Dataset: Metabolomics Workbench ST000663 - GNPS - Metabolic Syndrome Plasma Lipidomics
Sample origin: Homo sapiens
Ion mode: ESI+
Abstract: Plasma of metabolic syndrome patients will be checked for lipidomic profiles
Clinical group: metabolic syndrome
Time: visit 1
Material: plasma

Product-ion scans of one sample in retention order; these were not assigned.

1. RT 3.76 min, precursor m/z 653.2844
{273.0367, 2 / 329.0928, 3 / 352.9997, 3 / 385.1524, 3 / 409.0642, 5 / 485.0840, 1 / 485.1073, 1 / 541.1593, 22 / 597.2191, 35 / 653.2809, 100}

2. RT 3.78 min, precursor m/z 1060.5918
{391.2833, 8 / 597.2018, 3 / 597.2241, 4 / 653.2813, 100 / 670.3110, 36 / 1060.5897, 16}

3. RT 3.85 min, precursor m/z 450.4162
{59.0626, 100 / 60.0661, 12 / 151.0978, 17 / 281.0524, 13 / 341.0568, 31 / 347.3151, 95 / 415.3575, 51 / 433.1544, 11 / 433.3782, 43 / 450.4104, 37}

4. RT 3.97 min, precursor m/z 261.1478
{98.9747, 100 / 99.9803, 26 / 140.0032, 16 / 140.9981, 16 / 141.0383, 5 / 159.0012, 17 / 159.0337, 17 / 160.0021, 46 / 201.0911, 19 / 261.1450, 22}

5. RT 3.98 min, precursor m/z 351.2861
{109.1026, 2 / 146.0969, 10 / 291.0347, 15 / 351.2893, 100}

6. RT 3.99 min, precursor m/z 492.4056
{60.0852, 2 / 102.1283, 100 / 251.0463, 3 / 307.1094, 9 / 363.1697, 24 / 419.2291, 10 / 475.2962, 24 / 475.3365, 3 / 492.4103, 24}

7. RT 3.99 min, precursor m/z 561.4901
{419.4055, 5 / 483.3123, 12 / 501.1233, 9 / 561.4893, 100}

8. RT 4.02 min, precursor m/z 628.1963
{223.0634, 25 / 266.9987, 17 / 281.0511, 19 / 341.0180, 15 / 355.0698, 98 / 371.1005, 100 / 429.0881, 19 / 445.1197, 25 / 593.1530, 8 / 628.1937, 48}

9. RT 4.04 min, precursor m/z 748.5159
{184.0731, 16 / 341.0942, 5 / 506.1880, 3 / 507.1927, 7 / 618.3154, 3 / 619.3245, 11 / 675.3766, 9 / 688.4197, 3 / 731.4485, 4 / 748.5096, 100}

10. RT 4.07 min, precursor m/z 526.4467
{88.1135, 100 / 133.0889, 4 / 136.0604, 12 / 177.1085, 3 / 255.0358, 3 / 327.2025, 27 / 473.4193, 6 / 485.3529, 4 / 509.2215, 6 / 509.4016, 5}

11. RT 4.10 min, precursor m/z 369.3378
{57.0729, 22 / 85.0658, 19 / 149.0265, 9 / 164.9527, 16 / 266.9775, 100 / 324.3288, 32 / 327.0735, 14 / 327.0863, 38 / 351.1807, 14 / 352.1852, 16}

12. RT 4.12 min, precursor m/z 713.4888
{163.1138, 53 / 219.1734, 100 / 300.1249, 22 / 472.2051, 23 / 528.2603, 31 / 528.2758, 77 / 653.4017, 22 / 660.4735, 27 / 678.4898, 92 / 713.4866, 62}

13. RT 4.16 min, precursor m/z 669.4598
{119.0859, 33 / 219.1733, 100 / 237.1620, 33 / 238.1649, 24 / 279.0936, 36 / 416.2063, 16 / 532.2888, 13 / 596.3685, 17 / 652.3725, 76 / 669.4616, 52}

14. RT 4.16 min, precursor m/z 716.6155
{113.1347, 9 / 149.0237, 37 / 167.0361, 21 / 279.1661, 16 / 326.3443, 100 / 391.2877, 88 / 573.4006, 25 / 597.4224, 8 / 675.2742, 8 / 699.4935, 29}

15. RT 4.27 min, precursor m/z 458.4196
{88.1127, 82 / 173.0446, 20 / 174.0408, 7 / 205.9689, 6 / 286.1621, 6 / 315.1777, 6 / 398.2938, 100 / 416.3112, 41 / 440.3533, 10 / 441.3116, 16}

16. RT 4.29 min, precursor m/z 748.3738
{219.1747, 43 / 220.1786, 22 / 221.1817, 12 / 294.0888, 5 / 341.0984, 5 / 417.2005, 5 / 478.2310, 7 / 542.2034, 8 / 730.4778, 8 / 748.3723, 100}

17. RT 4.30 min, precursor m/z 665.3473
{119.0853, 41 / 133.0663, 34 / 235.1458, 15 / 237.1613, 28 / 279.1198, 16 / 413.2134, 12 / 429.1866, 24 / 441.1960, 12 / 656.4967, 5 / 665.3536, 100}

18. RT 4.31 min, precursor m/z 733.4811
{184.0802, 5 / 219.1839, 5 / 492.2134, 45 / 492.2334, 13 / 548.2588, 7 / 548.2863, 13 / 585.2059, 6 / 604.3365, 54 / 665.3471, 6 / 733.4802, 100}

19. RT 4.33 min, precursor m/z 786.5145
{59.0623, 12 / 149.0218, 2 / 184.0743, 7 / 379.2108, 11 / 654.5328, 3 / 783.9824, 3 / 786.5179, 100}

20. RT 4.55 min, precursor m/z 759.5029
{177.1281, 11 / 184.0732, 20 / 185.0762, 3 / 203.1436, 2 / 219.1746, 90 / 281.0546, 3 / 655.3813, 3 / 686.4102, 3 / 742.4731, 14 / 759.5043, 100}

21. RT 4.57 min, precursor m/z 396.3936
{59.0629, 85 / 101.0610, 14 / 149.0238, 100 / 187.9146, 5 / 229.9566, 5 / 261.1452, 15 / 338.3372, 12 / 379.2160, 36 / 379.2356, 6 / 396.3968, 32}

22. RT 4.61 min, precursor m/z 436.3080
{149.0232, 59 / 289.9863, 14 / 376.2914, 87 / 391.2816, 23 / 394.3014, 43 / 394.3261, 16 / 419.1572, 20 / 419.1764, 28 / 419.3135, 42 / 436.3082, 100}

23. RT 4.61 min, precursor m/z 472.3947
{95.0853, 3 / 101.0570, 6 / 149.0253, 2 / 156.1374, 5 / 188.1099, 2 / 216.1607, 17 / 297.2781, 21 / 413.2796, 14 / 472.3998, 100}

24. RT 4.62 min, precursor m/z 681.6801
{119.0900, 2 / 344.3514, 100 / 344.3879, 4 / 621.4235, 11 / 681.6735, 19}

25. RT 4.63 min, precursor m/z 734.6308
{173.0421, 10 / 184.0735, 12 / 285.1671, 6 / 327.0696, 13 / 344.0990, 8 / 391.2838, 8 / 397.2924, 100 / 415.3034, 21 / 717.5172, 18 / 734.6226, 56}

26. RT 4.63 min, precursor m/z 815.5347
{219.1752, 43 / 233.1550, 11 / 334.1778, 9 / 552.3417, 9 / 580.3406, 4 / 770.5183, 6 / 780.4871, 5 / 781.5449, 4 / 798.5231, 6 / 815.5367, 100}

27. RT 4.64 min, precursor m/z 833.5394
{163.1127, 3 / 219.1754, 16 / 417.1598, 5 / 486.2250, 6 / 498.2271, 4 / 524.2820, 6 / 592.2672, 25 / 648.3338, 10 / 704.3901, 8 / 833.5443, 100}

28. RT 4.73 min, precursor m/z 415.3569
{119.0879, 10 / 135.0764, 5 / 151.0791, 9 / 203.1649, 5 / 219.1399, 10 / 295.1904, 4 / 295.2077, 7 / 303.0871, 6 / 398.2434, 10 / 415.3570, 100}

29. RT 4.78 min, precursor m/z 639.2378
{223.0526, 9 / 279.1156, 8 / 453.1237, 11 / 454.1281, 10 / 509.1864, 30 / 510.1898, 35 / 565.2492, 16 / 566.2522, 29 / 621.3110, 44 / 622.3140, 100}

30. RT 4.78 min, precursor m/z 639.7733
{223.0531, 9 / 279.1159, 9 / 336.1820, 11 / 453.1237, 10 / 454.1276, 16 / 509.1859, 24 / 510.1891, 48 / 565.2485, 10 / 566.2513, 47 / 622.3127, 100}

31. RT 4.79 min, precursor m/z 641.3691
{454.1248, 3 / 455.1299, 4 / 456.1344, 3 / 510.1916, 5 / 511.1909, 14 / 512.1937, 18 / 567.2560, 6 / 568.2577, 16 / 623.3185, 14 / 624.3203, 100}

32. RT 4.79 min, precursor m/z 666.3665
{223.0518, 2 / 433.1591, 4 / 453.1179, 2 / 509.1824, 13 / 565.2409, 4 / 565.2594, 4 / 621.3087, 93 / 666.3642, 100}

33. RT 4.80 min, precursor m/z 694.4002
{74.0989, 10 / 184.0731, 2 / 509.1829, 5 / 579.5243, 8 / 579.5414, 7 / 579.5635, 1 / 621.3105, 25 / 694.3985, 100}

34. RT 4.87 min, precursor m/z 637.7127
{271.2098, 8 / 279.1124, 7 / 335.1821, 5 / 453.1191, 8 / 509.1861, 22 / 565.2558, 13 / 581.2472, 8 / 620.3015, 29 / 621.3104, 100 / 621.3661, 4}

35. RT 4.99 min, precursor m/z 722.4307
{102.1289, 25 / 460.9452, 4 / 722.4365, 100}

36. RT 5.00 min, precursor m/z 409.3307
{149.0237, 100 / 150.0270, 57 / 151.0752, 7 / 165.0899, 9 / 167.0349, 12 / 168.0378, 12 / 177.0860, 8 / 280.1612, 11 / 392.2875, 48 / 409.3322, 34}

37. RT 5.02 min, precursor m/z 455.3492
{102.1265, 2 / 149.0255, 4 / 236.8967, 2 / 274.9338, 2 / 302.1410, 7 / 306.9659, 2 / 335.0381, 3 / 413.2635, 4 / 414.2696, 47 / 455.3472, 100}

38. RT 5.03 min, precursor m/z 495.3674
{125.0599, 9 / 153.0541, 22 / 169.0509, 4 / 225.1169, 3 / 363.3317, 2 / 374.9399, 3 / 375.3264, 2 / 413.2682, 13 / 419.3524, 100 / 495.3660, 51}

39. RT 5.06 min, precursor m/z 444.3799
{89.0611, 3 / 107.0910, 4 / 151.1104, 3 / 165.0852, 3 / 172.9423, 2 / 384.1882, 5 / 444.3815, 100}

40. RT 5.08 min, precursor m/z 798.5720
{113.1333, 2 / 149.0232, 23 / 167.0351, 9 / 184.0736, 9 / 261.1487, 3 / 279.1608, 12 / 391.2857, 100 / 408.3098, 3 / 738.4494, 3 / 798.5668, 79}

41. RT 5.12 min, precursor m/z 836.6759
{165.0913, 42 / 428.3856, 22 / 429.3732, 45 / 446.3852, 7 / 446.4024, 26 / 476.2684, 8 / 476.4749, 8 / 776.4862, 100 / 818.5781, 14 / 836.6780, 25}

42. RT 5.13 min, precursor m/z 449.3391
{59.0633, 100 / 449.3364, 55}

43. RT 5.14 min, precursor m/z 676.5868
{125.0003, 3 / 184.0744, 100 / 185.0770, 24 / 658.5388, 5 / 674.3787, 2}

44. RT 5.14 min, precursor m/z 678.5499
{125.0017, 2 / 184.0742, 39 / 185.0775, 15 / 186.0779, 12 / 187.0821, 2 / 622.4772, 1 / 660.5468, 1 / 675.5457, 5 / 675.5734, 1 / 678.5511, 100}

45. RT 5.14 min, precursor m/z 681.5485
{433.1523, 3 / 468.4727, 2 / 474.4737, 2 / 498.4868, 20 / 583.2619, 5 / 621.3145, 2 / 622.4797, 33 / 639.3225, 11 / 679.3488, 4 / 681.5523, 100}

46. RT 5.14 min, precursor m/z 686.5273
{184.0746, 64 / 474.4706, 22 / 498.4940, 14 / 514.4561, 11 / 514.4871, 9 / 627.4670, 20 / 638.4563, 61 / 675.5369, 63 / 675.5731, 9 / 686.5280, 100}

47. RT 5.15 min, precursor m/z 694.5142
{236.2362, 2 / 474.4651, 14 / 492.4765, 9 / 579.5323, 13 / 602.9814, 1 / 610.3892, 2 / 654.4145, 2 / 664.9675, 5 / 664.9960, 3 / 694.5169, 100}

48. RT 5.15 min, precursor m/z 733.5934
{184.0735, 35 / 414.3027, 4 / 675.5431, 100 / 733.5903, 25}

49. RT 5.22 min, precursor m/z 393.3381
{57.0736, 7 / 113.1361, 5 / 149.0239, 100 / 150.0280, 90 / 151.0296, 64 / 167.0374, 14 / 168.0372, 18 / 280.1627, 9 / 281.1662, 6 / 393.3371, 61}

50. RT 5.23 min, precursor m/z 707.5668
{184.0722, 3 / 474.4677, 1 / 494.4969, 2 / 500.4903, 2 / 518.4940, 2 / 518.5323, 1 / 524.5015, 14 / 648.4931, 21 / 677.9847, 1 / 707.5658, 100}

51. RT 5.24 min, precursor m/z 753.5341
{184.0759, 15 / 262.0549, 4 / 266.9699, 2 / 266.9770, 4 / 700.3669, 3 / 707.5648, 11 / 723.5342, 16 / 728.5164, 8 / 753.5327, 100}

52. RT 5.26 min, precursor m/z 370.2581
{104.1076, 1 / 118.9193, 9 / 162.9470, 21 / 184.0725, 9 / 240.0305, 5 / 262.2541, 34 / 361.2518, 32 / 370.2587, 100}

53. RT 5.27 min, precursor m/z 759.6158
{184.0736, 27 / 701.5600, 100}

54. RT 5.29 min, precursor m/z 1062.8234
{184.0733, 12 / 540.4703, 3 / 599.4985, 2 / 664.4615, 10 / 701.5588, 72 / 712.5398, 2 / 723.5406, 61 / 847.5136, 2 / 1062.8267, 100}

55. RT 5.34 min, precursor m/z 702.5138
{125.0002, 3 / 184.0739, 100 / 185.0767, 17 / 684.5546, 3}

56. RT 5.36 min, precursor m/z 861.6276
{262.2545, 17 / 263.2574, 13 / 501.4845, 11 / 518.4939, 33 / 519.4985, 72 / 537.5084, 13 / 601.5214, 11 / 739.5065, 8 / 801.5316, 8 / 843.6051, 100}

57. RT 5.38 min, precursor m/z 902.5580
{339.2903, 4 / 625.5202, 100 / 885.5515, 14}

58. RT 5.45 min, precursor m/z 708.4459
{88.1127, 15 / 184.0770, 4 / 280.2642, 4 / 488.4790, 13 / 506.4919, 9 / 621.3326, 6 / 621.3527, 5 / 649.4988, 8 / 691.5563, 4 / 708.4420, 100}

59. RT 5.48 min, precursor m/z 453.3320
{187.0365, 40 / 435.3786, 2 / 453.3377, 100}

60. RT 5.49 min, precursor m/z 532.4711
{102.1291, 100 / 143.0130, 3 / 413.2926, 23 / 433.3636, 28 / 515.4087, 10 / 515.4295, 15}

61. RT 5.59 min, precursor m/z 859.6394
{184.0737, 4 / 301.1405, 2 / 413.2661, 100 / 469.3233, 2 / 469.3642, 15 / 859.6489, 46}

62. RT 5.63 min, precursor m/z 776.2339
{281.0521, 16 / 341.0178, 13 / 355.0713, 44 / 371.1018, 38 / 429.0865, 21 / 445.1219, 23 / 503.1096, 14 / 730.5406, 8 / 741.2018, 8 / 776.2344, 100}

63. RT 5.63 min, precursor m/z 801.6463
{203.1422, 2 / 219.1747, 100 / 728.4619, 2 / 784.5228, 15 / 801.6414, 4}

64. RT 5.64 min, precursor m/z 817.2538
{59.0642, 8 / 184.0729, 12 / 219.1734, 29 / 715.5732, 5 / 729.5739, 7 / 730.5346, 20 / 786.0059, 14 / 799.5516, 5 / 803.5373, 15 / 817.2568, 100}

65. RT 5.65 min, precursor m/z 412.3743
{69.0735, 22 / 96.0836, 5 / 98.0951, 10 / 156.1373, 100 / 297.2777, 85 / 297.2894, 27}

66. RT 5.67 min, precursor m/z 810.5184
{184.0751, 21 / 265.2507, 5 / 339.2894, 10 / 569.4556, 3 / 576.4982, 10 / 625.5198, 100 / 750.5765, 4 / 752.5317, 5 / 792.6052, 4 / 807.9583, 3}

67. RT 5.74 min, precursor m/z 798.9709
{149.0214, 20 / 184.0739, 32 / 261.1529, 10 / 279.1665, 10 / 352.3553, 5 / 391.2823, 100 / 483.3688, 7 / 507.3610, 10 / 613.5159, 18 / 745.6008, 14}

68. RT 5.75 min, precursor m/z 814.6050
{184.0737, 12 / 756.5536, 100 / 814.6010, 20}

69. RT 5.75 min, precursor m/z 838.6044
{184.0754, 13 / 502.3263, 3 / 578.5114, 3 / 780.5529, 100}

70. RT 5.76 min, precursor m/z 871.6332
{88.0777, 12 / 88.1144, 47 / 184.0842, 3 / 577.5189, 7 / 703.5692, 16 / 756.5425, 11 / 871.6350, 100}

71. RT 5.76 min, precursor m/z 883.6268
{100.1111, 10 / 184.0770, 6 / 606.5391, 7 / 665.3406, 6 / 720.4232, 8 / 725.5596, 13 / 782.5536, 13 / 823.5074, 19 / 823.5616, 10 / 883.6257, 100}

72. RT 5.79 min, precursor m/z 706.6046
{125.0005, 3 / 184.0734, 100 / 185.0762, 45 / 186.0777, 34 / 187.0812, 5 / 688.5775, 4 / 704.3144, 2}

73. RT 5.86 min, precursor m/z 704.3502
{86.0976, 2 / 125.0002, 4 / 184.0737, 100 / 185.0762, 4 / 685.5654, 2}

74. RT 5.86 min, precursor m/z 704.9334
{86.0979, 4 / 125.0007, 8 / 184.0736, 100 / 184.9621, 3 / 185.0762, 44 / 686.5667, 13 / 702.3170, 7}

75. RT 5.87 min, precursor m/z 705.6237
{124.9996, 3 / 184.0736, 100 / 185.0766, 38 / 186.0778, 17 / 687.5713, 5 / 703.3172, 2}

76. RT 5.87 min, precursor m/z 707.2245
{86.0969, 3 / 125.0003, 5 / 184.0728, 100 / 185.0760, 35 / 186.0769, 26 / 187.0792, 4 / 526.5186, 2 / 688.5730, 2 / 704.5711, 5}

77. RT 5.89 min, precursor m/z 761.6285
{184.0731, 31 / 703.5740, 100 / 761.6220, 10}

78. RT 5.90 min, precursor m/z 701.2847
{184.0713, 100}

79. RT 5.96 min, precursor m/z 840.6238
{184.0732, 13 / 782.5694, 100 / 840.6188, 18}

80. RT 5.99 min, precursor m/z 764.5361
{184.0742, 15 / 337.2760, 3 / 579.5377, 1 / 621.5238, 1 / 623.5051, 47 / 706.5370, 5 / 729.5883, 4 / 729.6151, 2 / 764.5419, 100}

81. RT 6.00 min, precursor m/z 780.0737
{184.0737, 100 / 504.3381, 7 / 574.4897, 14 / 596.4803, 25 / 719.4811, 7 / 720.4605, 19 / 730.5833, 5 / 751.5873, 5 / 757.5732, 5 / 761.5892, 7}

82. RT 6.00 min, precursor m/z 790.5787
{184.0752, 96 / 369.3572, 66 / 404.3911, 27 / 605.5443, 58 / 607.4843, 14 / 732.5549, 100 / 756.5469, 55 / 780.5611, 18 / 781.5516, 11 / 782.5834, 40}

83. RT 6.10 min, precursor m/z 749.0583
{125.0011, 3 / 184.0764, 16 / 475.8027, 2 / 528.5124, 7 / 546.5167, 5 / 547.4970, 7 / 708.4412, 7 / 719.0361, 3 / 732.5527, 9 / 749.0637, 100}

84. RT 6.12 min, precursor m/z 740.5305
{124.9977, 4 / 184.0729, 80 / 599.5002, 100 / 680.5074, 5 / 738.1599, 3}

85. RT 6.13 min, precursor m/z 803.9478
{184.0739, 58 / 185.0764, 6 / 413.2642, 10 / 782.5657, 100 / 783.5696, 81 / 784.5780, 3}

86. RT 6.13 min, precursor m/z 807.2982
{86.0981, 3 / 125.0004, 4 / 184.0741, 100 / 185.0768, 3}

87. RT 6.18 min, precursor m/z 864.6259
{184.0737, 12 / 522.5230, 3 / 526.3256, 2 / 540.5316, 6 / 628.5370, 2 / 806.5659, 100 / 864.6245, 16}

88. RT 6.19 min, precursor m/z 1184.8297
{184.0743, 12 / 758.5630, 17 / 759.5760, 8 / 770.5651, 26 / 782.5696, 100 / 783.5765, 41 / 804.5487, 56 / 805.5517, 31 / 806.5632, 11 / 1184.8353, 68}

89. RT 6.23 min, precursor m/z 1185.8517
{184.0748, 28 / 758.5751, 53 / 781.5698, 22 / 782.5736, 100 / 783.5571, 28 / 783.5911, 28 / 784.5973, 27 / 804.5378, 32 / 806.5647, 76 / 1185.8583, 49}

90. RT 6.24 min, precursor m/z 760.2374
{86.0979, 3 / 125.0001, 7 / 184.0733, 100 / 185.0762, 27 / 757.1286, 4}

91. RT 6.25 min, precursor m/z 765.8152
{184.0724, 2 / 579.5367, 8 / 580.5385, 100 / 623.5072, 6 / 624.5047, 99}

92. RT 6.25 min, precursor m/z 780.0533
{184.0723, 47 / 185.0760, 6 / 758.5685, 92 / 759.5688, 100 / 760.5741, 25}

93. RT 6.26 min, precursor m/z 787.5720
{184.0731, 100 / 185.0756, 32 / 186.0827, 24 / 187.0826, 13 / 758.5571, 27 / 758.5919, 28 / 759.5698, 8 / 782.5354, 4 / 782.5746, 61 / 782.6159, 6}

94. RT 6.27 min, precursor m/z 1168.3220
{184.0725, 14 / 758.5683, 82 / 759.5726, 100 / 760.5737, 68 / 761.5718, 25 / 782.5684, 26 / 783.5735, 47 / 784.5801, 47 / 785.5778, 23 / 1168.3291, 32}

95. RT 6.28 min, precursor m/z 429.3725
{135.1147, 5 / 149.0930, 14 / 165.0887, 100 / 177.0876, 10 / 319.1910, 7}

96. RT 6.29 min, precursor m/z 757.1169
{86.0970, 3 / 124.9996, 5 / 184.0729, 100 / 185.0748, 7 / 651.3939, 3 / 755.4299, 3}

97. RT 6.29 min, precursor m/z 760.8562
{86.0976, 3 / 124.9999, 7 / 184.0730, 100 / 185.0758, 57 / 186.0775, 30 / 758.1322, 13}

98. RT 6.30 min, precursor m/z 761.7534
{125.0002, 3 / 184.0732, 100 / 185.0760, 44 / 186.0772, 33 / 187.0800, 5 / 759.1311, 5}

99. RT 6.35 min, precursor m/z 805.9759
{184.0731, 57 / 185.0757, 5 / 758.5659, 4 / 759.5733, 4 / 783.5762, 2 / 784.5832, 100 / 785.5865, 91 / 786.5933, 4}

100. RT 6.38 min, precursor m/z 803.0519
{184.0741, 22 / 502.3417, 13 / 579.5334, 6 / 580.5406, 100 / 580.5735, 8 / 784.5665, 6 / 784.5933, 44 / 785.5964, 38 / 786.5929, 27 / 803.0588, 49}

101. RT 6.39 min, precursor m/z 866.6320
{184.0729, 13 / 808.5882, 100 / 808.6492, 4 / 866.6380, 17}

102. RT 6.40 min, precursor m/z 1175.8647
{184.0733, 11 / 758.5675, 37 / 759.5740, 16 / 782.5692, 12 / 784.5859, 100 / 785.5840, 61 / 786.5919, 7 / 808.5826, 39 / 809.5890, 19 / 1175.8513, 8}

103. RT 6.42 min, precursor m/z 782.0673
{184.0732, 100 / 185.0747, 7 / 579.5314, 38 / 598.4802, 4 / 758.5618, 17 / 759.5638, 23 / 760.5337, 4 / 760.5742, 17 / 761.5564, 6 / 761.5838, 9}

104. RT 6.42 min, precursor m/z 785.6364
{86.0977, 3 / 125.0002, 8 / 184.0734, 100 / 184.9620, 3 / 185.0760, 40 / 496.3367, 2 / 497.3401, 2 / 783.0670, 15}

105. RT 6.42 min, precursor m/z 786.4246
{86.0978, 2 / 124.9994, 4 / 184.0733, 100 / 185.0763, 19 / 186.0775, 4 / 784.0629, 3}

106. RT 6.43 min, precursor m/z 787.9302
{125.0003, 4 / 184.0738, 100 / 185.0767, 44 / 186.0780, 32 / 187.0808, 4 / 784.5898, 3 / 785.0647, 5}

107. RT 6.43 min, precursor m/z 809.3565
{86.0970, 2 / 125.0001, 4 / 184.0733, 100 / 185.0759, 5}

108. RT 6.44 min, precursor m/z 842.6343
{184.0733, 15 / 784.5833, 100 / 842.6302, 21}

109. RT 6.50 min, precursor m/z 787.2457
{124.9994, 4 / 184.0737, 100 / 185.0767, 27 / 186.0776, 10 / 772.5840, 16 / 784.0688, 3 / 784.5833, 17}

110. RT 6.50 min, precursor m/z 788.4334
{184.0734, 100 / 185.0762, 26 / 186.0783, 18 / 772.5839, 46 / 773.5882, 88 / 774.5889, 51 / 784.5825, 55 / 785.0710, 4 / 785.5838, 91 / 786.5905, 44}

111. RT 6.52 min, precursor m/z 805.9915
{184.0732, 46 / 185.0766, 3 / 784.5836, 100 / 785.5862, 92 / 786.5911, 4}

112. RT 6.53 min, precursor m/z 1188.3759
{184.0740, 8 / 766.5765, 13 / 767.5909, 8 / 772.5841, 12 / 773.5919, 10 / 784.5791, 100 / 785.5809, 23 / 786.5797, 7 / 808.5856, 38 / 810.5934, 7}

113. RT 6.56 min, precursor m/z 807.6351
{184.0730, 34 / 185.0765, 1 / 602.5173, 1 / 624.5043, 5 / 748.4976, 6 / 784.5814, 3 / 785.5875, 6 / 786.5926, 5 / 787.5952, 1 / 807.6312, 100}

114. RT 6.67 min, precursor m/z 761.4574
{86.0982, 3 / 125.0004, 5 / 184.0738, 100 / 185.0767, 16 / 744.5874, 2 / 759.1429, 4}

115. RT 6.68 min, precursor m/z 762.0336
{86.0985, 3 / 125.0006, 8 / 184.0738, 100 / 185.0765, 32 / 759.1414, 6}

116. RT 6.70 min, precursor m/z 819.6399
{184.0729, 94 / 185.0761, 10 / 760.5805, 14 / 761.5812, 100 / 810.5964, 43 / 811.5991, 34}

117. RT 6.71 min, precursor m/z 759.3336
{124.9995, 4 / 184.0735, 100 / 185.0768, 14 / 740.6151, 3}

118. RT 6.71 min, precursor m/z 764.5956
{184.0735, 13 / 185.0765, 7 / 186.0784, 6 / 187.0811, 1 / 327.2861, 1 / 579.5336, 18 / 764.5972, 100}
